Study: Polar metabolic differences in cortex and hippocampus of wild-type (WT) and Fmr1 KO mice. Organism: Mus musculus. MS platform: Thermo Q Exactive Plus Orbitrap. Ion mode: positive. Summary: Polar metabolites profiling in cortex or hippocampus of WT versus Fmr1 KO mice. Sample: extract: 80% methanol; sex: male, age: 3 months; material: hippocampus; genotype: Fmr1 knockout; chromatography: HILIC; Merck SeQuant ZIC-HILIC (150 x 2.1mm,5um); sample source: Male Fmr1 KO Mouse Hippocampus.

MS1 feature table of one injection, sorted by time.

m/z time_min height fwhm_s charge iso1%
120.081 2.09 4.9e5 12 - -
238.107 2.09 3.3e5 6 - -
204.123 2.09 1.8e5 13 - -
208.097 2.09 1.6e5 7 - -
458.195 2.09 1.6e5 6 - -
186.112 2.09 1.5e5 29 - -
166.086 2.09 1.4e5 28 - -
318.181 2.09 1.3e5 10 - -
158.118 2.09 9.9e4 13 - -
192.102 2.09 9.7e4 6 - -
529.298 2.11 3.7e5 12 1 38
201.160 2.11 2.0e5 19 - -
228.123 2.11 1.5e5 19 - -
196.097 2.11 1.5e5 16 - -
460.253 2.11 1.4e5 9 - -
136.076 2.11 6.9e4 26 - -
183.149 2.13 6.6e4 22 - -
257.149 2.13 6.3e4 29 - -
216.123 2.13 5.0e4 17 - -
103.956 2.16 5.0e5 9 - -
308.091 2.16 2.8e5 31 - -
231.043 2.16 2.8e5 26 - -
172.116 2.16 2.7e5 49 - -
158.082 2.16 1.0e5 22 - -
156.102 2.16 1.0e5 42 - -
304.212 2.16 7.7e4 28 - -
219.080 2.18 1.3e5 33 - -
126.091 2.18 1.0e5 46 - -
123.040 2.18 9.9e4 36 - -
217.154 2.18 9.9e4 31 - -
154.086 2.18 9.4e4 45 - -
161.060 2.18 7.9e4 16 - -
222.116 2.18 5.7e4 36 - -
175.131 2.18 4.8e4 39 - -
237.123 2.21 6.9e4 45 - -
352.233 2.21 6.2e4 19 - -
174.076 2.21 6.0e4 23 - -
210.112 2.21 5.4e4 41 - -
174.112 2.23 9.6e4 39 - -
149.074 2.23 9.6e4 22 - -
212.128 2.23 5.9e4 12 - -
136.084 2.23 5.5e4 29 - -
140.107 2.23 4.8e4 28 - -
240.181 2.23 4.7e4 15 - -
138.091 2.26 4.5e5 28 1 9
190.107 2.26 3.3e5 110 - -
212.087 2.26 1.6e5 36 - -
142.123 2.26 1.0e5 42 - -
118.091 2.26 5.2e4 29 - -
147.076 2.26 4.7e4 32 - -
324.217 2.26 4.6e4 36 - -
295.165 2.28 6.7e4 20 - -
171.146 2.28 5.9e4 15 - -
141.102 2.28 4.8e4 23 - -
806.566 2.28 4.0e4 12 - -
208.133 2.28 3.9e4 33 - -
209.154 2.28 3.7e4 9 - -
187.107 2.28 3.5e4 12 - -
142.086 2.33 1.4e5 39 - -
132.102 2.33 1.4e5 68 - -
162.058 2.33 1.2e5 35 - -
213.094 2.33 9.7e4 46 - -
941.472 2.33 5.9e4 36 - -
184.181 2.33 5.8e4 35 - -
174.149 2.33 3.2e4 13 - -
530.529 2.35 5.0e5 9 1 41
264.268 2.35 3.4e5 9 - -
89.079 2.35 1.6e5 48 - -
124.087 2.35 1.3e5 77 - -
528.513 2.35 9.5e4 9 - -
206.154 2.35 9.1e4 39 - -
105.074 2.35 7.2e4 42 - -
232.191 2.38 2.3e5 59 - -
275.106 2.38 1.4e5 45 - -
212.085 2.38 1.3e5 39 - -
286.958 2.38 8.3e4 51 - -
156.050 2.38 3.3e4 12 - -
119.086 2.40 5.1e5 13 - -
183.186 2.40 2.3e5 7 - -
188.129 2.40 7.5e4 49 - -
144.102 2.40 7.1e4 39 - -
130.123 2.40 5.8e4 25 - -
169.097 2.40 4.8e4 33 - -
118.082 2.40 4.8e4 33 - -
186.185 2.40 4.7e4 20 - -
326.207 2.40 4.5e4 31 - -
188.107 2.40 4.5e4 13 - -
252.049 2.40 3.9e4 17 - -
86.061 2.43 6.0e5 39 - -
168.069 2.43 4.0e5 6 - -
103.956 2.43 3.5e5 6 - -
73.077 2.43 2.2e5 7 - -
74.072 2.43 1.7e5 6 - -
124.076 2.43 1.3e5 36 - -
99.092 2.43 1.3e5 9 - -
141.139 2.43 1.0e5 48 - -
107.071 2.43 9.7e4 48 - -
212.105 2.43 7.8e4 9 - -
115.070 2.43 7.4e4 38 - -
122.097 2.43 6.2e4 33 - -
157.170 2.43 6.0e4 33 - -
101.116 2.43 4.9e4 16 - -
251.054 2.43 4.7e4 19 - -
271.226 2.43 3.6e4 6 - -
194.154 2.43 3.5e4 13 - -
182.118 2.43 3.4e4 26 - -
131.162 2.45 1.1e5 52 - -
115.054 2.47 4.2e4 28 - -
122.081 2.50 2.8e5 48 - -
243.087 2.50 6.0e4 22 - -
201.123 2.50 3.9e4 9 - -
339.264 2.50 3.6e4 23 - -
89.060 2.52 2.6e5 52 - -
216.123 2.52 3.7e4 6 - -
119.086 2.55 4.7e5 6 - -
118.091 2.55 4.7e4 9 - -
255.065 2.57 8.0e4 22 - -
85.051 2.57 3.8e4 23 - -
531.533 2.60 1.5e5 7 - -
192.069 2.60 1.3e5 52 - -
125.071 2.60 1.0e5 52 - -
202.107 2.60 1.0e5 42 - -
169.133 2.60 9.6e4 30 - -
204.069 2.60 7.1e4 38 - -
203.139 2.60 7.0e4 32 - -
409.271 2.60 6.4e4 20 - -
143.081 2.60 4.3e4 23 - -
103.956 2.62 2.6e5 12 - -
216.157 2.62 2.4e5 10 - -
168.069 2.62 2.2e5 12 - -
100.076 2.62 2.0e5 54 - -
168.123 2.62 1.2e5 28 - -
170.117 2.62 1.2e5 91 - -
159.075 2.62 1.1e5 9 - -
352.182 2.62 9.0e4 16 - -
229.170 2.62 8.2e4 13 - -
187.107 2.62 5.1e4 13 - -
251.200 2.62 4.9e4 38 - -
104.053 2.62 4.0e4 20 - -
93.041 2.62 3.8e4 9 - -
171.142 2.62 3.8e4 15 - -
173.081 2.62 2.7e4 12 - -
124.059 2.64 5.5e5 4 - -
297.242 2.64 4.6e4 33 - -
174.022 2.67 2.3e5 38 - -
146.081 2.67 8.1e4 32 - -
400.244 2.67 6.2e4 49 - -
146.060 2.67 5.2e4 10 - -
166.123 2.67 4.8e4 12 - -
199.217 2.67 4.7e4 15 - -
186.149 2.67 3.7e4 9 - -
206.139 2.69 4.0e5 33 - -
212.091 2.69 2.7e5 39 - -
110.060 2.69 1.3e5 30 - -
233.059 2.69 1.1e5 46 - -
212.105 2.69 8.6e4 14 - -
214.253 2.69 8.4e4 22 - -
120.056 2.69 8.2e4 19 - -
112.076 2.69 6.9e4 38 - -
132.066 2.69 6.6e4 19 - -
941.974 2.69 5.1e4 31 - -
206.067 2.69 5.0e4 13 - -
82.066 2.69 4.6e4 26 - -
536.165 2.69 3.5e4 15 - -
119.086 2.72 5.3e5 17 - -
128.071 2.72 1.2e5 46 - -
144.138 2.72 7.8e4 42 - -
140.011 2.72 7.2e4 41 - -
178.119 2.72 5.8e4 36 - -
220.133 2.72 4.9e4 35 - -
137.025 2.72 4.9e4 31 - -
189.122 2.72 4.3e4 16 - -
176.093 2.72 3.8e4 15 - -
134.081 2.74 9.7e4 29 - -
114.055 2.74 6.0e4 38 - -
131.082 2.74 5.8e4 19 - -
209.107 2.74 5.4e4 13 - -
139.050 2.74 5.2e4 38 - -
121.065 2.74 3.8e4 12 - -
127.050 2.76 5.2e5 33 - -
279.093 2.76 4.9e5 19 - -
548.540 2.76 3.9e5 6 - -
183.185 2.76 3.5e5 6 - -
168.069 2.76 3.2e5 4 - -
243.185 2.76 2.9e5 9 - -
435.167 2.76 2.3e5 9 - -
284.295 2.76 2.1e5 6 - -
73.077 2.76 1.9e5 19 - -
98.072 2.76 1.4e5 44 - -
152.071 2.76 1.3e5 36 - -
137.107 2.76 1.2e5 10 - -
133.076 2.76 1.1e5 12 - -
112.095 2.76 1.0e5 22 - -
168.065 2.76 9.6e4 16 - -
112.051 2.76 8.0e4 39 - -
128.954 2.76 7.5e4 39 - -
108.081 2.76 5.9e4 38 - -
124.039 2.76 5.1e4 10 - -
134.060 2.76 4.9e4 22 - -
202.216 2.76 4.9e4 23 - -
